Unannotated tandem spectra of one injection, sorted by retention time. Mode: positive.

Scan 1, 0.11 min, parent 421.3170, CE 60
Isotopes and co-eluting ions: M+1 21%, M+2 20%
strong (>30%): 57.0708 376.2582
medium (5-30%): 170.8708 217.9777

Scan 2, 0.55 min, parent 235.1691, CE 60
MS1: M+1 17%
strong (>30%): 57.0707 72.9379 179.1063 235.1687
medium (5-30%): 55.9352 74.8804 75.9499 84.9603 113.9641 139.0182 164.0877 172.9871

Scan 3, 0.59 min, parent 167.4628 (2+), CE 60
strong (>30%): 55.9353 72.9378 80.9457 90.9038 116.9661 122.9647 142.9817
medium (5-30%): 53.9398 67.9357 84.9606 90.9483 93.0704 105.9631 107.9062 126.9557 130.3526 131.9746 139.9817 143.9275 143.9670 144.9660 144.9971 146.9608 148.9765 149.0222 149.9406 211.0774 319.7487

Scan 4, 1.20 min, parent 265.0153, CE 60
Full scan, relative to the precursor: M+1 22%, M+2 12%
strong (>30%): 134.9989 153.0094 162.9938 190.9885 218.9837
medium (5-30%): 84.9602 86.9933 105.0037 116.9888 135.9997 136.9958 155.0065 163.9943 164.9912 192.9865 200.9732 237.0131
weak (<5%): 56.9656 144.9831 219.9848 241.9993

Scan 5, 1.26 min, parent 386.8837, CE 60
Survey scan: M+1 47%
strong (>30%): 80.9918 162.9936 262.9202 290.9129 372.0722

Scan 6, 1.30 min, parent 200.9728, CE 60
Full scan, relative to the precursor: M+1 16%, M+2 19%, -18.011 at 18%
strong (>30%): 70.0659 96.9381 132.9589 134.9990 153.0094 155.9747 162.9940 190.9890
medium (5-30%): 51.9408 67.9356 68.9432 85.9460 102.9487 105.0036 114.9488 177.9560 184.0458 200.9720
weak (<5%): 67.9325 68.9825 86.9934 116.9879 119.9516 120.9584 135.9994 144.9823 154.0097

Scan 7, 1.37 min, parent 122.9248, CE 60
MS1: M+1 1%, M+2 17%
strong (>30%): 86.9933 105.0036
medium (5-30%): 68.9829 95.0497 100.0248
weak (<5%): 58.0660 58.9986 67.0550 79.0549 80.0501 81.0705 96.0446 106.0042 118.0355

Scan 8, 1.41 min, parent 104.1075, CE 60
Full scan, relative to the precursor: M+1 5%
strong (>30%): 60.0816 104.1074
medium (5-30%): 58.0660
weak (<5%): 59.0738 68.9829 86.9932

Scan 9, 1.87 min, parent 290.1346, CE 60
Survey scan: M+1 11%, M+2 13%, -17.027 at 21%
strong (>30%): 69.0342 70.0659 84.0814 87.0444 290.1337
medium (5-30%): 55.9352 56.0501 80.0502 82.0657 84.0452 86.0607 94.0660 97.0288 98.0605 111.0556 144.0650 146.0925 152.0556 268.3031 272.1238

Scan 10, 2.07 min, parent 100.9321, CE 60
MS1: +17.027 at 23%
strong (>30%): 55.0551
medium (5-30%): 56.0504 59.0500 59.9311 83.0496
weak (<5%): 53.0395 55.0188 56.9656 58.0660 72.0450 72.9379 73.0406 73.0653 90.9482

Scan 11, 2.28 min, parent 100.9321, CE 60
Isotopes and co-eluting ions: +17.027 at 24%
strong (>30%): 55.0551
medium (5-30%): 55.0188 58.0661 59.0500 59.9311 72.9380 83.0498
weak (<5%): 56.0504 56.9657 59.9414 72.0453 72.0811 73.0292 73.0403 83.9304 84.0452 90.9483

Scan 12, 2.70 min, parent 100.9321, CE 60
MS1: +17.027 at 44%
strong (>30%): 55.0551 59.0500 59.9310
medium (5-30%): 56.0503 58.0660 83.0500 89.0024 98.0076
weak (<5%): 55.0187 60.0455 72.0449 72.0815 72.9379 73.0291 73.0403 73.0655 84.0810

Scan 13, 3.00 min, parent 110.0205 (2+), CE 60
strong (>30%): 87.0046 113.9640
medium (5-30%): 72.9378 87.5059 90.9482 96.0098 98.5126 131.9743
weak (<5%): 55.9353 75.4966 77.9993 88.0048 97.0100 115.9645

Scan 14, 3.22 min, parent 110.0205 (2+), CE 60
strong (>30%): 87.0047 113.9640
medium (5-30%): 72.9379 90.9482 96.0098 131.9743
weak (<5%): 55.9352 75.4968 77.9992 87.5064 88.0051 97.0098 98.5127

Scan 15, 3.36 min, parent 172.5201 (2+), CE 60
strong (>30%): 55.9353 68.9431 71.9301 72.9378 89.9405 90.9036 92.0500 107.9507 113.9640 148.0394 148.9770 162.0547
medium (5-30%): 65.0394 90.9482 109.9691 116.0496 125.9612 128.9506 130.9664 131.9741 133.0520 138.0090 147.0143 161.0472
weak (<5%): 105.0579 146.9612 149.0430 149.9406

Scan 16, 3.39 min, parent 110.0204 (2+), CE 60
strong (>30%): 87.0046 113.9640
medium (5-30%): 72.9379 90.9482 96.0098 98.5126 131.9743
weak (<5%): 77.9994 87.5058 92.3029 105.0152

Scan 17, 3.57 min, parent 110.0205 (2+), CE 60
strong (>30%): 87.0046 113.9639
medium (5-30%): 72.9378 87.5060 90.9483 96.0098 98.5125 131.9742
weak (<5%): 55.9352 77.9995 114.9662 115.9643

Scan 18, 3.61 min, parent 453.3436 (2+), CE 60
strong (>30%): 114.0917
medium (5-30%): 69.0707 79.0549 96.0813 113.1076 209.1648
weak (<5%): 67.0551 84.0814 97.0653 110.0716 115.0950 226.1912 227.1754 228.1594 322.2486 341.2437 435.3349 548.4167 565.4445

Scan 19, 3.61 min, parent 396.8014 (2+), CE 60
strong (>30%): 114.0917
medium (5-30%): 67.0551 69.0707 72.0816 79.0549 81.0706 91.0547 96.0813 113.1078 209.1648 379.2971
weak (<5%): 70.0659 84.0813 93.0703 95.0498 95.0860 97.0655 105.0702 107.0859 115.0949 226.1913 227.1756 228.1590 322.2498 361.2847 453.3455

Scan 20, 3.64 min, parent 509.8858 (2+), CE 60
strong (>30%): 114.0916
medium (5-30%): 79.0549 96.0813 113.1074 209.1645 228.1596
weak (<5%): 81.0704 84.0814 91.0546 95.0496 97.0652 105.0702 107.0493 110.0714 115.0950 226.1917 227.1751 322.2487 339.2761 341.2430 435.3338 548.4158 565.4429 566.4327 678.5258 679.5183

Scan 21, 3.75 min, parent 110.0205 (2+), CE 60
strong (>30%): 87.0046 113.9639
medium (5-30%): 72.9379 87.5062 90.9482 96.0098 98.5125 131.9743
weak (<5%): 55.9353 77.9994 88.0050 97.0100

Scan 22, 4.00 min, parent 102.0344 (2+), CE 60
strong (>30%): 56.9657 58.0660
medium (5-30%): 58.5054 60.0453 61.0404 67.5107 74.0972 76.5159 79.0186 88.0238
weak (<5%): 56.0504 61.0486 74.0609 85.5211 99.5315

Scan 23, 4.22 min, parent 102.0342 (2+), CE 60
strong (>30%): 56.9656
medium (5-30%): 58.0660 58.5053 60.0452 61.0404 67.5107 76.5158 79.0185 88.0237
weak (<5%): 56.0504 61.0486 74.0608 74.0971 85.5210

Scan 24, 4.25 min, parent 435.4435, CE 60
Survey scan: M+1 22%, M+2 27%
strong (>30%): 200.2372
medium (5-30%): 57.0707 116.1436
weak (<5%): 79.0549 91.0547 93.0704 105.0702

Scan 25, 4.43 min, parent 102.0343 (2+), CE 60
strong (>30%): 56.9656 58.0660
medium (5-30%): 60.0452 61.0405 67.5106 74.0973 76.5159 79.0185 88.0237
weak (<5%): 58.5055 61.0485 74.0607 85.5212 92.3044

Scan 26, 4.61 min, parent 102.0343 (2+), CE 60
strong (>30%): 56.9656 58.0660
medium (5-30%): 58.5053 60.0453 61.0404 67.5107 74.0972 76.5158 79.0185 88.0237
weak (<5%): 56.0504 70.0133 74.0608 85.5211 90.5264 99.5316

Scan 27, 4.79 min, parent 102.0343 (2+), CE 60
strong (>30%): 56.9656 58.0659
medium (5-30%): 60.0452 61.0405 67.5106 74.0971 76.5158 79.0185 88.0237
weak (<5%): 56.0503 58.5053 61.0486 70.0131 74.0607 90.5266 92.3055 97.0289 99.5315

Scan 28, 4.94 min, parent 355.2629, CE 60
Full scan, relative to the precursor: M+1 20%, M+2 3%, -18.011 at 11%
strong (>30%): 55.0551 67.0550 79.0549 81.0705 91.0547 93.0704 95.0859 105.0702 107.0858 119.0856 131.0857 133.1012 159.1164
medium (5-30%): 69.0705 95.0497 109.1013 117.0702 121.1016 128.0621 129.0700 143.0857 145.1014 147.1169 157.1010 173.1324 185.1327 199.1479 337.2520

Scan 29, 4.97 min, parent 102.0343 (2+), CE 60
strong (>30%): 56.9656 58.0660 67.5107
medium (5-30%): 58.5054 60.0452 61.0404 74.0971 76.5159 79.0185 88.0238
weak (<5%): 56.0504 61.0487 74.0607 84.0814 90.5264 92.3042 99.5316

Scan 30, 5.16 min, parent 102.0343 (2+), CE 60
strong (>30%): 56.9656 58.0660
medium (5-30%): 58.5055 60.0452 61.0404 67.5106 74.0971 76.5159 79.0185 88.0238
weak (<5%): 61.0486 74.0608 99.5315

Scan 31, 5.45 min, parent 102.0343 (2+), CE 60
strong (>30%): 56.9657 58.0660
medium (5-30%): 58.5052 60.0453 61.0405 67.5107 74.0972 76.5159 79.0186 88.0237
weak (<5%): 61.0486 72.0815 74.0608

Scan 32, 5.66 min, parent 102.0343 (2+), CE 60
strong (>30%): 56.9657 58.0660
medium (5-30%): 60.0452 61.0404 61.0486 67.5107 74.0607 74.0973 76.5159 79.0186 88.0238
weak (<5%): 56.0503 58.5055 90.5265

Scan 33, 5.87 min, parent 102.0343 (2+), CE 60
strong (>30%): 56.9657 58.0660
medium (5-30%): 60.0452 61.0404 61.0486 67.5107 74.0972 76.5159 79.0185 88.0237
weak (<5%): 56.0504 58.5054 74.0608 84.0811

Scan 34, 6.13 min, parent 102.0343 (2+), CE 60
strong (>30%): 56.9657 58.0660
medium (5-30%): 58.5055 60.0453 61.0404 61.0486 67.5107 74.0609 74.0972 76.5159 79.0185 88.0237
weak (<5%): 56.0504 92.3033

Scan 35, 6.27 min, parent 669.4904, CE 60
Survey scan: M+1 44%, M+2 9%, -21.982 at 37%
strong (>30%): 669.4901
weak (<5%): 180.1010 266.7740 465.5558 640.3696

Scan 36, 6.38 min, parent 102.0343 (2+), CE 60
strong (>30%): 56.9657 58.0660
medium (5-30%): 60.0452 61.0404 67.5107 74.0607 74.0972 76.5158 79.0185 88.0237
weak (<5%): 56.0502 58.5054

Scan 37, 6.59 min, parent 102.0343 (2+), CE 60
strong (>30%): 56.9657 58.0660
medium (5-30%): 60.0453 61.0404 67.5107 74.0607 74.0972 76.5158 79.0185 88.0238
weak (<5%): 56.0504 58.5054 61.0486 72.0814 84.0814 90.5264

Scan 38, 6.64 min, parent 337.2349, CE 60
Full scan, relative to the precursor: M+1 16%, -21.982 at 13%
strong (>30%): 337.2328
medium (5-30%): 61.0863 79.0550 81.0704 91.0548 93.0703 145.1015 155.0415 168.0089 169.1001 196.0394 299.8480

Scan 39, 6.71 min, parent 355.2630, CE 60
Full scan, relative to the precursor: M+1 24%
strong (>30%): 55.0551 67.0551 79.0549 81.0705 91.0547 93.0704 95.0860 105.0703 107.0858 119.0858 131.0857 145.1012 355.2625
medium (5-30%): 95.0495 117.0701 121.1014 128.0623 129.0698 133.1013 143.0858 147.1167 157.1012 159.1167 171.1168 199.1481 213.1634 227.1792 337.2531

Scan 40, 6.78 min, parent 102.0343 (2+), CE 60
strong (>30%): 56.9656 58.0660
medium (5-30%): 58.5054 60.0452 61.0404 61.0485 67.5106 74.0971 76.5158 79.0186 88.0237
weak (<5%): 74.0608 84.0813

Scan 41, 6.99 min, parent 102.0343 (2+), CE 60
strong (>30%): 56.9656 58.0660
medium (5-30%): 60.0452 61.0404 67.5106 74.0608 74.0971 76.5158 79.0185 88.0238
weak (<5%): 56.0503 58.5055 61.0486 72.0814 84.0814 90.5263 92.3036

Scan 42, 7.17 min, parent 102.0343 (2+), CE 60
strong (>30%): 56.9657 58.0660
medium (5-30%): 60.0452 61.0404 61.0486 67.5107 74.0609 74.0973 76.5158 79.0185 88.0237 92.3051
weak (<5%): 56.0504 58.5055 72.0815 84.0813

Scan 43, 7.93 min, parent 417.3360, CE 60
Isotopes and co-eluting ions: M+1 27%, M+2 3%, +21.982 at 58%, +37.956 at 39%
strong (>30%): 55.0550 67.0550 69.0707 79.0551 81.0704 91.0550 93.0704 95.0859 105.0701 107.0856 109.1014 119.0857 399.3246 417.3348
medium (5-30%): 53.0395 95.0496 100.1280 109.0649 121.0652 128.0609 131.0852 142.0777 145.1005 149.1325 175.1120 213.9572 235.7813 241.2601

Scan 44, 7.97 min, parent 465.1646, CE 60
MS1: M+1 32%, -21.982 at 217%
strong (>30%): 465.1634
medium (5-30%): 55.0551 67.0550 81.0705 91.0547 93.0703 95.0496 105.0700 238.8156 369.1091 456.7632

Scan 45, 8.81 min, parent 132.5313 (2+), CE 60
strong (>30%): 89.0025 98.0077 100.5104 117.9597
medium (5-30%): 59.9311 88.0048 88.5066 89.5039 90.0011 97.0100 97.5121 98.5086 99.0064 107.0128 109.5155 115.9643 118.9676 119.9571 135.9701
weak (<5%): 79.9969 88.5031 91.0547 99.5126 101.0116 105.0703 112.0178 116.9720 140.9755

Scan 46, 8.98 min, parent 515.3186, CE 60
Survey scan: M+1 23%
strong (>30%): 515.3170
weak (<5%): 91.0551 101.0599 112.8793 203.0388 237.9207

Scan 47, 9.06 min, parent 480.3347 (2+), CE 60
strong (>30%): 71.0863 89.0602 91.0548 92.3031 93.0704 121.0650 133.0858
medium (5-30%): 73.0292 74.2406 85.1015 87.0446 88.9134 92.0200 93.7101 95.0495 105.0703 131.0705 147.0801 165.0895 166.3884 339.2068 377.2169 426.3888 430.9768 439.2565

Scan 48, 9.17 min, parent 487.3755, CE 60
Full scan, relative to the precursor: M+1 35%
strong (>30%): 487.3798
weak (<5%): 59.0094 67.0549 146.0966 388.2975

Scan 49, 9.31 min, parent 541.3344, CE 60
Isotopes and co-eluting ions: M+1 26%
strong (>30%): 541.3347
medium (5-30%): 59.9312
weak (<5%): 56.9660 59.0500 72.9258 263.0934 390.7840

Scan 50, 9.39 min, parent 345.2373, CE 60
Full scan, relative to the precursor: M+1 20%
strong (>30%): 345.2377
medium (5-30%): 55.0550 59.0499 91.0547 146.0962 262.8513

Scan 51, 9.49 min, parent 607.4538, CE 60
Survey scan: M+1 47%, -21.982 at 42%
strong (>30%): 337.2346 607.4528
medium (5-30%): 293.2073
weak (<5%): 67.9519 69.0707 71.9336 79.0550 83.9099 270.1211 417.8568 519.7997

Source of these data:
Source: Rattus norvegicus
Instrument: Thermo Q Exactive Orbitrap
Time: 2 weeks
Health: CCl4-induced liver fibrosis
Material: feces
Dose: 100 mg/kg body weight
Sample: sample source: Sily
Data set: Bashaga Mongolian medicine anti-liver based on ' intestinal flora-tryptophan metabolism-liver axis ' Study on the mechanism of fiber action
